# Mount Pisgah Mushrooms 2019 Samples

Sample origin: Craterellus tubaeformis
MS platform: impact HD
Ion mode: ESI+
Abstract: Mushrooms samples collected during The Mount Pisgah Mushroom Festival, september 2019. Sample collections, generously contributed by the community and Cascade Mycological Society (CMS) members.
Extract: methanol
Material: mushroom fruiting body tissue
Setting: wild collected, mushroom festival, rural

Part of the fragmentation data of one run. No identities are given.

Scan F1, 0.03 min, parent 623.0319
m/z	I (%)
269.924	7
289.932	10
290.916	6
329.947	6
331.944	17
333.939	5
351.951	13
353.947	6
373.957	6
391.968	5
393.964	33
395.961	6
413.971	22
415.967	17
455.983	27
457.980	10
475.990	29
477.986	46
540.004	100
541.006	10
558.015	36
623.032	45

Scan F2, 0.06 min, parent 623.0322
m/z	I (%)
125.967	4
287.934	4
289.929	6
290.914	5
311.937	4
331.944	11
351.951	10
353.948	6
393.963	23
395.959	4
413.971	13
415.967	14
455.985	16
457.978	5
475.990	21
477.986	42
540.003	96
541.005	11
558.016	30
623.031	100

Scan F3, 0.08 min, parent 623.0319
m/z	I (%)
269.923	4
289.931	8
331.944	12
333.940	6
351.952	9
353.945	6
393.962	20
413.971	12
415.966	15
455.983	18
457.979	8
475.989	20
477.984	37
478.983	5
540.003	93
541.008	10
558.015	31
623.032	100

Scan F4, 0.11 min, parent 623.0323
m/z	I (%)
269.923	4
289.930	8
311.935	5
331.944	10
333.938	4
351.951	7
353.947	4
371.959	4
393.962	20
413.971	13
415.968	15
455.982	17
457.979	5
475.990	20
477.986	34
540.005	98
541.005	7
558.015	26
623.031	100

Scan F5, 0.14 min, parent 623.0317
m/z	I (%)
269.923	4
289.931	6
331.942	12
333.939	5
351.949	10
393.964	18
413.969	12
415.966	13
455.983	18
457.976	5
475.990	23
477.986	38
478.973	5
540.005	93
541.006	9
558.016	28
559.019	4
623.033	100

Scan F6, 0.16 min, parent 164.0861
m/z	I (%)
77.007	9
79.024	20
84.931	5
84.999	6
95.019	8
103.026	30
105.015	9
105.043	100
106.043	7
107.022	5
120.056	15

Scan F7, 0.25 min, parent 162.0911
m/z	I (%)
58.034	2
60.050	2
70.033	2
84.999	55
89.008	1
102.064	93
102.989	1
103.011	70
103.069	3
117.032	1
134.035	1
162.091	100

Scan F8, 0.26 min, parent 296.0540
m/z	I (%)
70.033	2
72.048	2
85.001	3
86.067	20
104.080	78
105.082	3
112.870	8
114.870	2
116.043	3
117.980	30
130.023	2
149.020	2
161.974	100
162.978	8
163.973	10
236.978	17
296.054	9

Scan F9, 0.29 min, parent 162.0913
m/z	I (%)
70.035	3
84.999	50
102.064	100
103.012	74
104.016	5
162.091	95

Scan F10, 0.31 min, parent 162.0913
m/z	I (%)
84.999	35
86.001	2
98.031	2
102.064	75
103.012	66
103.068	1
104.018	1
116.024	2
120.055	1
134.034	2
162.092	100

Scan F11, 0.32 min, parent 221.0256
m/z	I (%)
74.030	6
84.051	47
85.055	6
86.066	10
102.028	100
103.031	7
108.041	8
112.051	6
120.056	9
130.038	12
130.062	52
132.020	6
143.025	9
157.055	8
158.038	9
160.053	7
161.039	15
176.050	13
176.108	51
177.111	6
178.067	10
186.071	14

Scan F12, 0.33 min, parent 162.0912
m/z	I (%)
70.033	4
77.009	3
79.022	2
84.013	4
84.999	51
91.027	2
98.032	5
102.064	76
103.012	63
103.068	6
104.015	4
105.016	2
105.043	3
106.038	3
107.023	2
116.024	2
118.041	2
120.054	12
134.036	5
144.037	2
145.018	2
162.091	100

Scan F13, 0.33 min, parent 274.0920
m/z	I (%)
70.033	5
72.048	8
84.015	10
84.050	8
84.998	4
90.026	100
99.016	7
102.028	6
110.043	4
116.044	6
125.047	6
129.005	6
130.027	8
153.040	4
158.068	4
175.098	12
187.017	69
188.017	4
192.083	6
210.070	5
226.068	4
274.089	12

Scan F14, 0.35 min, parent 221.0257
m/z	I (%)
84.052	40
86.067	6
87.015	6
102.028	100
115.029	9
117.046	11
120.056	7
124.051	8
130.041	12
130.062	50
132.021	16
133.043	13
138.032	9
143.027	11
158.038	12
160.056	8
161.038	34
176.051	17
176.107	53
177.115	7
178.067	19
186.068	6

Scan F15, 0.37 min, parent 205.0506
m/z	I (%)
70.035	5
82.035	6
84.999	78
86.003	4
86.067	23
88.010	4
98.031	5
98.067	12
106.992	5
114.067	5
122.071	5
124.016	5
128.045	5
130.041	7
134.037	17
140.083	4
146.038	5
158.097	22
159.104	5
162.034	100
178.030	5
205.051	17

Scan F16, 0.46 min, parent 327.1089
m/z	I (%)
84.015	13
93.006	2
107.022	8
111.018	5
120.056	4
130.026	7
134.036	3
135.020	29
136.024	3
137.036	2
139.016	54
140.019	5
152.048	100
153.052	9
163.017	13
181.030	41
182.033	3
198.057	14
218.064	28
219.067	2
264.074	7
310.082	4

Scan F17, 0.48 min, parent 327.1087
m/z	I (%)
84.015	14
93.005	2
107.022	7
111.017	5
120.056	3
130.026	6
132.056	2
134.036	3
135.020	28
136.023	2
139.015	44
140.019	3
152.049	100
153.052	5
163.018	12
181.030	32
182.033	2
198.057	13
218.064	23
219.069	2
264.073	6
310.080	3

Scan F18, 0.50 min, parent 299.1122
m/z	I (%)
95.021	9
100.011	4
102.028	10
107.022	100
108.026	6
119.024	16
121.039	11
123.019	46
133.028	6
134.036	10
135.045	5
136.051	5
145.042	5
146.037	25
147.022	21
148.053	24
152.049	6
162.070	22
164.049	6
165.034	33
210.059	5
236.078	7

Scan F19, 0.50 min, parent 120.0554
m/z	I (%)
77.007	58
91.026	38
92.027	5
95.020	10
102.019	9
103.027	100
104.031	11
105.017	36
105.042	7
118.041	7
120.057	19

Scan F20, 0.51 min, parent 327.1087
m/z	I (%)
84.015	12
107.023	8
111.018	5
120.055	8
130.026	7
132.057	4
134.037	4
135.020	23
139.016	42
140.019	3
152.048	100
153.052	7
163.018	11
166.064	5
181.030	29
198.058	16
218.065	24
219.065	3
264.074	7
264.109	5
292.104	3
310.080	3

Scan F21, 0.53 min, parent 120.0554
m/z	I (%)
77.007	42
79.025	6
91.026	85
93.041	12
95.020	26
102.020	11
103.026	100
104.029	14
105.018	55
105.042	8
106.018	7
118.041	13
120.056	14

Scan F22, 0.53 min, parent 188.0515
m/z	I (%)
84.052	3
86.066	2
91.026	19
115.029	34
116.034	6
117.033	17
118.039	100
119.043	7
127.028	3
128.028	2
132.056	2
142.042	25
143.050	65
144.021	2
144.057	25
145.042	2
146.037	28
147.040	3
155.040	4
160.053	2
170.038	12
188.051	6

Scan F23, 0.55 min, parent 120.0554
m/z	I (%)
65.006	8
77.009	79
91.025	48
92.026	10
95.020	26
103.027	100
104.030	11
105.018	33
105.044	5
118.039	12
120.054	16

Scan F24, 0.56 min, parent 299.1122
m/z	I (%)
95.020	8
100.012	5
102.027	8
107.022	100
108.025	7
119.024	19
120.056	14
121.040	15
123.019	51
124.023	6
134.036	14
135.043	5
145.042	7
146.037	28
147.021	24
148.053	30
152.048	9
161.063	5
162.070	30
164.050	9
165.033	40
236.075	10

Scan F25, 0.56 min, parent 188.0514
m/z	I (%)
84.051	3
91.025	19
115.028	34
116.034	7
117.033	18
118.039	100
119.042	6
127.031	2
128.025	2
130.039	2
132.058	2
141.034	2
142.041	24
143.050	60
144.057	23
145.042	3
145.059	2
146.037	26
147.040	3
155.039	5
170.039	9
188.050	8

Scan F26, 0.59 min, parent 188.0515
m/z	I (%)
86.068	2
91.025	15
115.028	33
116.033	4
117.033	15
118.039	100
119.043	6
127.028	2
128.027	2
130.041	2
132.058	2
141.035	3
142.042	17
143.050	66
144.058	24
146.038	33
147.042	3
155.037	4
160.053	1
170.039	8
172.055	2
188.052	9

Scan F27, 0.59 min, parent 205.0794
m/z	I (%)
86.068	2
91.025	6
115.028	17
116.030	3
117.032	12
118.039	100
119.043	6
128.027	1
130.041	13
132.056	23
142.042	19
143.050	40
144.058	36
145.061	3
146.037	87
147.040	5
155.039	3
158.095	2
159.070	15
160.056	3
170.039	19
188.051	14

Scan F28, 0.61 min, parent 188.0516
m/z	I (%)
84.051	4
91.025	16
115.028	38
116.034	7
117.032	20
118.039	100
119.042	3
127.031	2
128.030	2
130.040	2
132.055	2
140.026	2
142.042	25
143.050	63
144.019	1
144.057	23
145.061	2
146.037	32
147.039	3
155.038	6
170.040	8
188.051	7

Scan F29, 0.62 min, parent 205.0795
m/z	I (%)
86.066	3
91.026	7
115.029	16
116.033	2
117.033	13
118.040	100
119.043	5
127.031	2
130.041	14
132.057	29
142.042	22
143.050	44
144.057	44
145.062	2
146.037	95
147.041	5
155.038	5
158.095	2
159.070	14
160.055	4
170.039	18
188.051	14

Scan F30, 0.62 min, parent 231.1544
m/z	I (%)
70.034	3
72.050	15
74.029	4
83.056	3
84.998	51
86.002	3
86.067	6
98.032	5
98.068	22
100.049	3
116.043	7
126.067	5
130.043	3
144.079	32
158.039	5
173.058	3
185.146	46
186.147	4
187.069	5
188.053	3
201.109	2
231.154	100
